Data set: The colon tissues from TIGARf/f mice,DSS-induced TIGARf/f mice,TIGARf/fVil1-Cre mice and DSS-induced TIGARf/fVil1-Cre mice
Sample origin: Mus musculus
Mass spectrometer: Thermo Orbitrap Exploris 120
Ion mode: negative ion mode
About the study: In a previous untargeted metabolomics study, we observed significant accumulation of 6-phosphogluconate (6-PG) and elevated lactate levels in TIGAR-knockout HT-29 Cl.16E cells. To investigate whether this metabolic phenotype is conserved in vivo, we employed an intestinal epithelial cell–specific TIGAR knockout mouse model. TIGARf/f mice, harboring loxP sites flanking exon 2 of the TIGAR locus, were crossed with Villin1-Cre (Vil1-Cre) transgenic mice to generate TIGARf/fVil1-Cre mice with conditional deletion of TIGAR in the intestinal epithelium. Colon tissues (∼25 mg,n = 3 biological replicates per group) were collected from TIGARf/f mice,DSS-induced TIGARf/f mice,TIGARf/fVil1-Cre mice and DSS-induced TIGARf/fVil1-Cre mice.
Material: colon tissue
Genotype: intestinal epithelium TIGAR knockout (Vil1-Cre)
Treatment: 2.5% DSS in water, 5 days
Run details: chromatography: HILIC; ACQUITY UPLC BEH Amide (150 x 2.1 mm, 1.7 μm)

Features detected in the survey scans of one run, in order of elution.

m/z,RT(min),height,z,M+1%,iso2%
128.0717,3.39,1.8e5,-,-,-
189.8615,3.39,3.7e5,-,-,-
116.9286,3.40,5.2e5,-,-,-
220.8731,3.40,2.7e5,-,-,-
214.7831,3.40,2.2e5,-,-,-
191.8581,3.40,3.0e5,-,-,-
232.9651,3.40,1.6e5,-,-,-
247.8923,3.41,6.2e5,-,-,-
120.0316,3.42,3.5e5,-,-,-
246.8951,3.42,2.1e5,-,-,-
249.8918,3.42,1.7e5,-,-,-
112.9856,3.43,3.5e5,-,-,-
218.8765,3.43,9.0e5,-,-,-
170.8874,3.43,2.1e5,-,-,-
266.9154,3.44,3.4e5,-,-,-
119.9470,3.44,6.0e5,-,-,-
99.0087,3.48,1.7e5,-,-,-
112.9856,3.48,3.9e5,-,-,-
85.0043,3.49,1.3e6,-,-,-
116.9286,3.49,3.9e5,-,-,-
630.3414,3.49,2.5e5,1,38,29
124.0404,3.52,5.4e5,-,-,-
226.0721,3.52,6.9e5,1,13,-
154.0510,3.52,6.7e5,-,-,-
420.1506,3.52,3.1e5,1,27,-
641.0905,3.52,1.7e5,-,-,-
244.0827,3.52,1.6e5,-,-,-
115.0401,3.53,7.7e5,1,7,-
129.0558,3.53,3.8e5,-,-,-
93.0207,3.53,2.0e5,-,-,-
171.8312,3.54,2.4e5,-,-,-
408.1144,3.54,8.2e5,1,20,4
176.8260,3.54,3.7e5,-,-,-
136.8917,3.54,2.7e5,-,-,-
124.9716,3.54,1.7e5,-,-,-
174.8288,3.55,1.2e6,-,-,-
134.8947,3.55,8.1e5,-,-,-
169.8341,3.55,6.4e5,-,-,-
167.8372,3.55,4.4e5,-,-,-
266.9153,3.55,1.9e5,-,-,-
103.0038,3.55,1.8e5,-,-,-
283.2642,3.57,1.4e6,1,19,-
303.2330,3.57,6.8e5,1,18,-
305.2485,3.57,1.7e5,1,19,-
234.9143,3.57,1.6e5,-,-,-
596.3571,3.58,1.6e5,1,43,-
484.3641,3.59,1.6e5,1,30,-
191.0826,3.60,3.1e5,1,14,-
123.9021,3.60,2.6e5,-,-,-
390.1145,3.60,2.1e5,-,-,-
223.7983,3.60,1.6e5,-,-,-
418.0962,3.60,7.0e5,1,15,-
421.1096,3.60,4.6e5,1,18,-
555.2726,3.60,4.6e5,1,31,-
115.9990,3.60,3.8e5,-,-,-
112.9856,3.61,5.9e5,-,-,-
425.1045,3.61,3.9e5,1,18,-
278.0784,3.61,3.1e5,1,17,-
204.1241,3.61,2.5e5,1,11,-
236.0677,3.61,1.8e5,-,-,-
389.1196,3.61,3.2e5,-,-,-
279.2329,3.61,8.7e5,1,20,-
531.2726,3.61,1.5e5,1,32,-
556.3046,3.61,1.5e5,1,28,-
94.9808,3.62,3.8e5,-,-,-
120.0316,3.62,3.7e5,-,-,-
552.2731,3.63,4.9e5,1,31,-
509.2883,3.64,2.0e5,1,28,-
528.2730,3.65,1.3e6,-,-,-
458.3486,3.65,1.7e5,-,-,-
253.2173,3.66,5.7e5,1,16,-
759.5656,3.66,5.2e5,1,44,-
171.8311,3.66,3.0e5,-,-,-
506.2887,3.66,2.8e5,1,21,-
761.5811,3.66,1.2e6,1,47,13
210.9499,3.67,3.4e5,-,-,-
247.8923,3.67,3.1e5,-,-,-
407.2798,3.67,2.4e5,1,26,9
191.8581,3.67,2.2e5,-,-,-
507.2723,3.67,2.1e5,1,24,-
144.8664,3.67,5.6e5,-,-,-
211.9467,3.67,4.1e5,-,-,-
176.8260,3.67,3.9e5,-,-,-
529.2765,3.67,3.7e5,-,-,-
216.8804,3.68,1.1e6,-,-,-
197.8522,3.68,9.3e5,-,-,-
190.8592,3.68,7.1e5,-,-,-
218.8765,3.68,6.4e5,-,-,-
165.8373,3.68,6.1e5,-,-,-
167.8371,3.68,5.3e5,-,-,-
192.8563,3.68,4.6e5,-,-,-
244.8969,3.68,3.0e5,-,-,-
217.8782,3.68,2.9e5,-,-,-
220.8731,3.68,1.8e5,-,-,-
195.8552,3.68,7.2e5,-,-,-
483.2726,3.68,6.4e5,1,26,-
199.8499,3.68,5.4e5,-,-,-
146.8634,3.68,3.8e5,-,-,-
120.0316,3.68,3.7e5,-,-,-
171.8852,3.68,3.4e5,-,-,-
